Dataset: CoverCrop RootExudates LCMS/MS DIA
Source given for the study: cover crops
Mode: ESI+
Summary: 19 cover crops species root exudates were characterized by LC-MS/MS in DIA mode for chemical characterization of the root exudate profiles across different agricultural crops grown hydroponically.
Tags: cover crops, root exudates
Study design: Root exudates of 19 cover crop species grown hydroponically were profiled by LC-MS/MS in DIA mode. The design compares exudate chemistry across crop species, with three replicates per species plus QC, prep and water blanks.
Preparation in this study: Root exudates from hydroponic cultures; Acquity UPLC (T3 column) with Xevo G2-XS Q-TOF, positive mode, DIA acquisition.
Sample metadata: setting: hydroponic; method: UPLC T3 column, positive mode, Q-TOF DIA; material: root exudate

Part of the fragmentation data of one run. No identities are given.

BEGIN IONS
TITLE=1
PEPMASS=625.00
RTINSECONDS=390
84.9600 8
91.0543 9
105.0334 9
114.0914 4
115.0548 6
128.0620 7
129.0692 4
141.0694 5
149.0233 8
152.0625 5
153.0690 4
155.0846 8
165.0701 4
183.1171 6
201.0469 5
207.0650 5
211.1115 6
229.1229 4
234.1290 4
252.1744 4
254.1903 8
258.2218 9
265.1062 4
266.1898 8
268.2071 4
270.2211 13
272.2375 6
279.0938 5
313.1043 4
315.1193 5
329.1355 100
330.1387 18
455.2238 17
456.2284 4
493.1685 7
571.1773 10
END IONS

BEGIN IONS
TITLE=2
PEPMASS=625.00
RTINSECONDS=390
84.9596 7
91.0540 8
105.0337 9
114.0914 3
115.0542 6
128.0620 6
129.0687 3
141.0696 5
149.0228 9
152.0615 5
153.0690 4
155.0856 7
165.0700 3
183.1161 6
201.0461 5
207.0648 5
211.1115 5
229.1245 4
252.1749 4
254.1901 7
258.2214 8
265.1068 4
266.1899 7
270.2211 10
272.2374 6
279.0927 5
313.1037 6
315.1206 5
329.1353 100
330.1391 17
341.0656 4
439.0994 4
455.2242 17
461.1418 3
493.1680 5
571.1785 4
END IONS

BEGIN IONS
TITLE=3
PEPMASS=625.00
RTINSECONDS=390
77.0394 3
84.9595 6
91.0541 8
105.0336 10
115.0544 5
128.0617 6
129.0680 3
141.0697 5
149.0235 10
152.0621 4
153.0689 4
155.0851 6
183.1160 5
201.0468 5
207.0652 6
211.1121 5
229.1236 4
252.1753 5
254.1902 6
258.2214 7
265.1076 4
266.1902 6
268.2067 3
270.2213 10
272.2358 4
279.0934 6
280.2063 3
284.2379 3
313.1036 9
315.1198 4
329.1357 100
330.1393 17
341.0654 4
439.0992 7
455.2244 13
461.1411 4
END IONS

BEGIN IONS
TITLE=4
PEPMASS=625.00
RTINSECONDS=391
77.0388 3
84.9598 7
91.0543 9
105.0334 10
115.0544 5
128.0619 6
141.0697 4
149.0234 11
152.0620 4
153.0686 4
155.0853 6
183.1166 5
193.0509 3
201.0462 5
207.0660 6
211.1115 4
229.1243 4
252.1748 5
254.1899 5
258.2218 7
265.1072 4
266.1908 6
268.2062 3
270.2210 10
272.2371 5
279.0930 4
280.2063 3
313.1041 13
329.1356 100
330.1392 17
341.0656 5
400.3205 4
439.0984 7
455.2251 9
461.1419 4
565.3565 3
END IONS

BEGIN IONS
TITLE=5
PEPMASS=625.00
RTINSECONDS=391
84.9597 6
91.0543 9
105.0335 11
114.0916 3
115.0544 4
128.0617 5
141.0697 3
149.0233 10
152.0621 3
153.0689 3
155.0847 5
173.0596 4
183.1169 4
193.0492 3
201.0468 5
207.0656 5
211.1108 4
229.1246 3
252.1748 4
254.1914 5
258.2213 6
265.1077 4
266.1910 6
270.2213 11
272.2372 4
279.0935 5
280.2065 3
313.1045 18
329.1354 100
330.1387 17
341.0651 5
400.3200 7
439.0985 6
455.2242 5
461.1407 4
565.3554 3
END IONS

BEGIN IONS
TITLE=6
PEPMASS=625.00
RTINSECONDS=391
84.9598 7
91.0542 9
105.0333 13
114.0918 3
115.0543 4
128.0621 5
141.0704 3
149.0234 9
152.0621 4
153.0699 3
155.0854 5
173.0593 5
183.1172 4
193.0517 3
201.0464 5
207.0651 5
211.1115 3
229.1252 3
252.1746 4
254.1903 5
258.2209 7
265.1082 4
266.1906 7
270.2212 11
272.2368 4
279.0935 5
280.2065 5
313.1041 24
314.1074 3
329.1355 100
330.1392 17
341.0660 3
400.3209 9
439.1001 5
461.1397 4
565.3563 4
END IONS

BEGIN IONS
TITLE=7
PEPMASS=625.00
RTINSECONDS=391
84.9597 8
91.0543 10
105.0335 14
114.0919 4
115.0538 4
119.0493 4
128.0622 6
149.0236 10
155.0845 4
173.0597 5
183.1168 4
201.0466 6
207.0657 6
229.1251 4
231.1025 3
252.1743 4
254.1906 6
258.2215 8
265.1075 5
266.1904 8
268.2061 4
270.2217 12
272.2362 5
279.0934 6
280.2060 8
282.2221 4
313.1041 28
314.1077 4
329.1352 100
330.1388 17
400.3195 10
439.0992 4
461.1418 6
541.1677 5
565.3544 6
571.1766 5
END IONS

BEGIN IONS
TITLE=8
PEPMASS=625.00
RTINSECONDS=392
84.9596 11
91.0543 11
105.0335 17
114.0914 4
115.0550 4
119.0492 6
128.0618 5
149.0229 10
155.0851 5
173.0596 7
201.0460 7
207.0650 7
231.1018 4
252.1743 4
254.1901 8
258.2210 11
265.1071 7
266.1914 11
268.2065 6
270.2211 16
272.2369 6
279.0941 8
280.2064 19
282.2213 5
284.2389 4
313.1042 38
314.1092 6
329.1356 100
330.1390 17
373.2196 6
400.3206 9
461.1414 8
541.1680 7
565.3552 8
571.1778 12
609.3828 4
END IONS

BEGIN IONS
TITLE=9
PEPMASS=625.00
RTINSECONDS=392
84.9594 17
91.0544 14
105.0336 20
114.0917 8
115.0547 6
119.0494 8
149.0236 16
173.0599 10
201.0466 13
207.0649 13
236.1442 5
252.1744 6
254.1903 12
258.2212 17
265.1080 13
266.1904 15
268.2056 9
270.2211 23
272.2366 9
279.0936 14
280.2058 51
281.2098 10
282.2201 7
284.2370 7
313.1047 47
314.1090 5
329.1357 100
330.1395 16
373.2195 12
400.3206 7
461.1419 17
541.1680 12
565.3554 15
571.1779 25
572.1851 6
609.3823 7
END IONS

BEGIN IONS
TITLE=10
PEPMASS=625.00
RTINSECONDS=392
84.9596 29
91.0543 17
105.0334 22
114.0914 13
119.0496 8
149.0232 25
173.0598 11
201.0469 17
207.0651 26
229.0477 11
236.1431 9
252.1744 10
254.1901 18
258.2211 28
265.1077 25
266.1912 26
268.2066 16
270.2212 38
272.2368 15
279.0927 17
280.2057 100
281.2086 20
282.2201 12
284.2373 11
313.1039 53
329.1352 88
330.1393 14
367.1166 9
373.2187 24
453.1169 10
461.1406 39
541.1660 13
565.3547 26
571.1774 43
572.1813 9
609.3795 11
END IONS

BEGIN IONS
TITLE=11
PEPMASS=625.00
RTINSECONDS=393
84.9597 22
91.0549 11
105.0335 11
112.1119 6
114.0914 11
149.0231 24
201.0465 16
207.0651 26
229.0475 10
236.1434 8
252.1745 12
254.1907 17
256.2060 6
258.2216 22
265.1078 25
266.1910 18
268.2063 15
270.2218 33
272.2372 14
279.0931 16
280.2062 100
281.2091 19
282.2203 12
284.2359 7
313.1043 27
329.1357 40
330.1423 6
367.1175 9
373.2185 24
453.1161 11
461.1410 44
462.1469 9
541.1685 10
565.3551 24
571.1780 30
609.3835 10
END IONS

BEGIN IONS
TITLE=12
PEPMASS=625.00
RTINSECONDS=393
84.9598 26
91.0540 7
105.0350 8
112.1128 7
114.0916 12
149.0235 27
201.0471 17
207.0652 30
229.0479 12
236.1445 10
252.1747 13
254.1903 19
256.2056 8
258.2215 26
265.1064 32
266.1906 21
268.2056 19
270.2216 34
272.2373 17
279.0926 20
280.2059 100
281.2086 20
282.2206 13
284.2354 11
313.1047 17
329.1363 20
367.1178 10
373.2187 35
453.1160 10
461.1402 64
462.1443 10
541.1684 10
565.3539 30
566.3600 7
571.1773 26
609.3809 10
END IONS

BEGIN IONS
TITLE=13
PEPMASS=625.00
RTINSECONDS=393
84.9597 36
91.0541 10
112.1121 10
114.0920 19
133.0873 9
149.0234 36
201.0465 23
207.0647 40
229.0479 13
252.1738 17
254.1911 22
256.2056 10
258.2220 32
265.1069 47
266.1917 31
268.2062 25
270.2213 45
272.2373 24
278.1911 9
279.0934 26
280.2060 100
281.2098 20
282.2216 17
284.2357 15
313.1048 10
329.1356 14
367.1198 10
373.2191 62
453.1160 14
461.1408 86
462.1450 13
541.1694 10
565.3557 46
566.3594 11
571.1771 19
609.3797 12
END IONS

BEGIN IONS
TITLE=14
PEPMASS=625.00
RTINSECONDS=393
84.9596 48
91.0547 12
112.1127 12
114.0917 23
149.0235 38
201.0467 30
207.0646 42
252.1748 22
254.1906 30
258.2217 37
265.1069 55
266.1916 38
268.2061 36
270.2210 49
272.2375 24
278.1897 12
279.0933 28
280.2061 78
281.2094 13
282.2199 17
284.2365 20
317.2182 17
349.1991 13
367.1251 13
373.2196 89
374.2229 14
453.1164 11
461.1413 100
462.1458 20
469.2502 14
511.2662 16
541.1685 13
565.3549 55
566.3610 12
571.1788 12
609.3816 15
END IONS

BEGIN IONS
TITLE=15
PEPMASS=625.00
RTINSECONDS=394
84.9597 47
91.0547 11
112.1127 14
114.0913 21
133.0878 12
149.0236 35
196.1323 11
201.0472 27
207.0655 39
229.0489 12
252.1753 19
254.1905 28
258.2223 34
265.1068 55
266.1905 42
267.1932 11
268.2061 38
270.2212 50
272.2366 25
278.1891 12
279.0936 26
280.2061 52
282.2202 16
284.2366 20
317.2195 29
349.1959 12
373.2195 98
374.2227 16
461.1415 100
462.1449 17
511.2635 12
535.3097 12
541.1677 16
565.3560 60
566.3607 15
609.3838 18
END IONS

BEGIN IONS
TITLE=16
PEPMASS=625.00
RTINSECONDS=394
84.9595 36
112.1119 11
114.0555 11
114.0916 17
133.0867 10
149.0234 30
172.1696 12
196.1320 14
201.0463 25
207.0656 33
252.1735 13
254.1906 20
258.2214 26
265.1067 36
266.1907 34
268.2065 36
270.2220 42
272.2359 18
279.0931 26
280.2054 24
282.2210 13
284.2355 16
317.2186 33
349.1978 9
369.1673 13
373.2191 100
374.2225 14
461.1409 67
462.1467 13
511.2648 10
535.3099 10
541.1696 15
565.3552 48
566.3593 10
569.1254 10
609.3817 13
END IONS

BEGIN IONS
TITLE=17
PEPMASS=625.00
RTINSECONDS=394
84.9596 34
112.1125 11
114.0556 13
114.0918 19
133.0878 9
149.0232 25
172.1694 35
196.1322 13
201.0466 23
207.0652 32
254.1902 19
258.2218 23
265.1071 32
266.1904 36
267.1944 10
268.2058 32
270.2214 36
272.2363 22
279.0933 24
280.2057 21
282.2216 16
284.2366 18
317.2189 37
349.1958 11
369.1677 18
373.2186 100
374.2226 15
403.2119 10
461.1414 53
462.1463 9
535.3068 9
541.1660 10
565.3540 46
566.3577 10
569.1245 14
609.3795 11
END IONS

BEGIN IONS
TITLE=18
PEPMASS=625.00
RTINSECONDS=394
84.9596 31
91.0542 8
95.0857 10
114.0549 9
114.0917 14
149.0236 23
172.1694 69
196.1326 11
201.0466 22
207.0650 29
252.1747 9
254.1903 16
254.2471 12
258.2213 22
265.1069 27
266.1908 32
268.2065 28
270.2211 33
272.2366 19
279.0938 22
280.2068 16
282.2220 15
284.2366 15
317.2197 30
349.1976 9
369.1658 19
371.1847 9
373.2188 100
374.2217 14
403.2114 9
461.1409 46
462.1446 10
565.3556 35
566.3597 10
569.1260 15
609.3798 9
END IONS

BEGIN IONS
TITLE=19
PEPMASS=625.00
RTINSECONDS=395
81.0706 9
84.9596 28
95.0857 15
112.1132 9
114.0911 16
149.0231 21
172.1694 97
201.0460 19
207.0651 27
229.0482 7
252.1756 8
254.1905 16
254.2477 18
258.2216 19
265.1067 28
266.1908 34
268.2064 24
270.2207 29
272.2371 20
279.0937 21
280.2056 14
282.2216 23
284.2359 15
317.2187 19
348.2139 8
349.1972 8
369.1661 16
371.1822 10
373.2186 100
374.2224 15
427.2677 8
461.1405 49
462.1448 8
565.3547 26
569.1235 11
609.3806 9
END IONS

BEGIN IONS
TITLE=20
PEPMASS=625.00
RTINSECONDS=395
81.0707 9
84.9598 23
95.0859 15
112.1118 7
114.0912 12
149.0234 18
172.1694 100
173.1724 9
201.0469 14
207.0652 23
252.1758 7
254.1915 14
254.2477 18
258.2214 14
265.1072 27
266.1906 24
268.2054 14
270.2217 24
272.2375 17
279.0931 14
280.2047 12
282.2216 35
284.2361 13
317.2199 11
348.2141 13
369.1678 11
371.1835 12
373.2189 90
374.2236 15
416.3154 7
427.2631 6
461.1413 51
462.1455 10
565.3555 21
569.1279 8
609.3813 7
END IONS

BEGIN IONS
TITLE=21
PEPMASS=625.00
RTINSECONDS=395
81.0703 8
84.9595 22
95.0859 15
112.1126 6
114.0921 16
149.0234 18
172.1696 100
173.1727 8
201.0465 13
207.0652 23
254.1918 15
254.2478 19
258.2213 13
265.1075 34
266.1904 23
268.2066 15
270.2205 23
272.2371 15
279.0940 18
280.2048 13
282.2215 61
283.2260 13
284.2364 14
348.2138 19
349.1998 7
369.1669 10
371.1829 13
373.2187 98
374.2233 17
403.2121 7
416.3150 14
427.2683 7
461.1410 63
462.1450 11
565.3556 16
609.3811 7
END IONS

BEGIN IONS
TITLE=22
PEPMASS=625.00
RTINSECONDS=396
81.0702 7
84.9598 23
95.0856 10
114.0910 12
149.0235 17
172.1690 72
173.1725 7
201.0464 15
207.0655 24
252.1751 10
254.1902 15
254.2473 14
258.2217 14
265.1064 36
266.1907 23
268.2056 16
270.2209 22
272.2374 16
279.0933 16
280.2047 14
282.2214 82
283.2250 18
284.2353 13
348.2123 22
349.2020 8
369.1667 10
371.1819 12
373.2187 100
374.2224 15
416.3154 14
427.2682 7
461.1411 70
462.1448 12
565.3548 11
609.3794 6
620.4227 8
END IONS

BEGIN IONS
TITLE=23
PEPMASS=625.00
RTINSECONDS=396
84.9597 21
91.0545 6
95.0859 7
114.0915 12
149.0235 15
172.1692 44
201.0468 14
207.0652 20
236.1431 8
252.1750 12
254.1913 12
254.2481 8
258.2211 12
265.1069 34
266.1914 22
268.2058 15
270.2213 21
272.2363 14
279.0931 14
280.2050 11
282.2214 87
283.2253 19
284.2357 12
348.2138 20
369.1681 10
371.1827 8
373.2189 100
374.2230 16
403.2104 5
416.3152 12
427.2670 5
461.1410 63
462.1456 11
565.3584 8
609.3812 6
620.4231 7
END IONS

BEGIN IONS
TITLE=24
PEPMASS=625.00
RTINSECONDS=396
84.9597 19
112.1123 6
114.0919 13
133.0868 5
149.0228 12
172.1694 25
201.0465 14
207.0656 20
236.1430 14
252.1742 20
254.1917 13
258.2219 11
265.1071 32
266.1906 20
268.2059 16
270.2208 21
272.2372 17
278.1899 5
279.0934 13
280.2051 12
282.2213 79
283.2250 16
284.2357 10
348.2137 18
369.1662 9
371.1829 6
373.2194 100
374.2223 15
416.3172 9
425.1581 6
447.2927 6
461.1413 58
462.1442 11
565.3572 6
609.3820 5
620.4229 6
END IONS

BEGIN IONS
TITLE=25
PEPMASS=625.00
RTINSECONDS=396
84.9597 22
91.0540 6
112.1125 6
114.0909 11
133.0870 5
149.0238 16
172.1693 11
201.0465 14
207.0653 18
236.1432 21
252.1746 31
253.1795 6
254.1909 11
258.2214 13
265.1069 28
266.1911 21
268.2059 16
270.2214 23
272.2365 20
279.0929 15
280.2054 13
282.2216 68
283.2256 13
284.2343 12
348.2156 13
349.2013 6
369.1675 9
373.2191 100
374.2238 18
416.3162 6
425.1581 6
447.2916 7
461.1407 48
462.1459 9
473.3736 6
609.3835 5
END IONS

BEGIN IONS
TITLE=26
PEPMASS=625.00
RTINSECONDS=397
84.9599 21
91.0545 6
112.1120 6
114.0919 13
149.0226 11
201.0469 14
207.0657 17
221.1194 6
236.1434 26
237.1469 6
252.1753 39
253.1799 7
254.1903 10
256.2071 6
258.2223 13
265.1076 24
266.1907 23
268.2061 18
270.2209 22
272.2375 23
279.0933 16
280.2059 11
282.2216 47
283.2257 8
284.2360 13
348.2146 8
349.1963 5
369.1677 5
373.2204 100
373.2600 9
374.2231 16
425.1575 7
447.2929 8
461.1411 39
462.1478 8
609.3819 7
END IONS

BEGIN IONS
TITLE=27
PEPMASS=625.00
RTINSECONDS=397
84.9595 22
91.0550 7
112.1125 7
114.0920 12
149.0233 13
201.0464 14
207.0653 16
221.1206 7
236.1431 31
237.1479 8
252.1747 38
253.1787 6
254.1901 12
258.2217 12
264.1734 5
265.1078 20
266.1902 25
267.1943 5
268.2059 18
270.2211 23
272.2365 22
278.1905 5
279.0939 15
280.2056 11
282.2213 32
284.2367 14
349.1981 5
373.2229 100
373.2607 11
374.2237 14
374.2617 5
425.1588 8
447.2923 8
461.1411 32
462.1480 5
609.3821 6
END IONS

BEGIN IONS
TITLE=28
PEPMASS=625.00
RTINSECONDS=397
84.9596 24
91.0547 6
97.9694 5
112.1121 7
114.0920 13
149.0239 14
201.0471 16
207.0652 14
221.1194 7
236.1433 32
237.1478 8
252.1747 33
253.1788 6
254.1898 12
258.2225 14
264.1723 5
265.1075 15
266.1911 29
268.2066 18
270.2213 23
272.2373 26
278.1912 6
279.0936 16
280.2072 11
282.2218 20
284.2371 15
349.1988 5
373.2242 100
373.2599 15
374.2228 12
374.2604 5
425.1567 9
447.2906 11
461.1407 22
491.2643 6
609.3829 9
END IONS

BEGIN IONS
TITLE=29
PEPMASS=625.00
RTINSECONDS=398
84.9599 40
91.0543 11
112.1119 15
114.0920 22
149.0238 19
201.0472 25
207.0645 19
221.1174 10
236.1435 46
237.1475 9
252.1753 41
254.1904 20
258.2231 18
265.1071 21
266.1911 54
267.1947 9
268.2061 26
270.2218 41
272.2372 41
278.1917 9
279.0940 25
280.2067 19
282.2213 25
284.2374 26
349.1980 9
373.2185 73
373.2350 100
373.2599 30
374.2220 19
374.2594 11
425.1588 14
447.2936 26
461.1409 30
461.2690 10
609.3804 16
610.9350 9
END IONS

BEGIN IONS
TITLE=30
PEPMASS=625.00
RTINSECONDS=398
84.9601 28
91.0546 9
112.1118 9
114.0913 14
115.0548 7
133.0860 7
149.0231 15
159.0822 6
201.0464 23
207.0657 16
236.1433 27
252.1745 19
254.1909 14
258.2212 15
265.1077 15
266.1907 50
267.1918 7
268.2066 20
270.2209 28
272.2368 30
279.0933 24
280.2078 12
282.2219 14
284.2367 21
329.1366 9
373.2273 100
373.2589 22
374.2175 7
374.2599 9
425.1601 12
447.2917 21
461.1415 19
461.2720 7
554.3910 6
609.3819 15
620.4254 11
END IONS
